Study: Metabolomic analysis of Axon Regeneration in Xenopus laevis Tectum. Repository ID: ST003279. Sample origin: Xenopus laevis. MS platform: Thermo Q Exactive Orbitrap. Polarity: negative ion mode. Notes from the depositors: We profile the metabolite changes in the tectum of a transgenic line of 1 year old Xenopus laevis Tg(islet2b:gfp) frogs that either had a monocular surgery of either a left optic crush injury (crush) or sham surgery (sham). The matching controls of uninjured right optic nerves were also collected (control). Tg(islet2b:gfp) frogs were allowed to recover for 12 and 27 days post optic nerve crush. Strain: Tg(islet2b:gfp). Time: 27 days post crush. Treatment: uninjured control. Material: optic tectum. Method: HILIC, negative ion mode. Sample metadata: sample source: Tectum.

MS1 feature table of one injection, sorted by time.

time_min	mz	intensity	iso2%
2.38	146.907	3.9e3	-
2.38	131.035	3.8e3	-
2.38	145.941	3.8e3	-
2.38	267.953	3.6e3	-
2.38	270.066	3.6e3	-
2.38	400.910	3.4e3	-
2.38	432.097	3.2e3	-
2.38	182.810	3.2e3	-
2.38	247.890	3.2e3	-
2.38	87.717	3.0e3	-
2.38	253.827	2.9e3	-
2.38	216.877	2.9e3	-
2.38	264.136	2.8e3	-
2.38	87.717	2.8e3	-
2.38	311.956	2.7e3	-
2.38	459.177	2.6e3	-
2.38	468.078	2.6e3	-
2.38	486.069	2.6e3	-
2.38	408.180	2.5e3	-
2.38	254.012	2.4e3	-
2.38	502.714	2.3e3	-
2.38	279.056	2.3e3	-
2.38	121.010	2.3e3	-
2.38	165.902	2.3e3	-
2.38	789.471	2.3e3	-
2.38	117.020	2.3e3	-
2.38	124.954	2.2e3	-
2.40	284.081	3.2e3	-
2.40	131.989	3.0e3	-
2.40	252.109	3.0e3	-
2.42	224.983	1.9e4	-
2.42	84.989	1.7e4	-
2.42	87.720	2.3e3	-
2.44	118.991	3.4e3	-
2.49	82.971	4.9e4	-
2.49	107.993	3.6e4	-
2.49	180.972	1.8e4	-
2.49	158.870	1.0e4	-
2.49	112.987	5.2e3	-
2.51	187.861	5.0e4	-
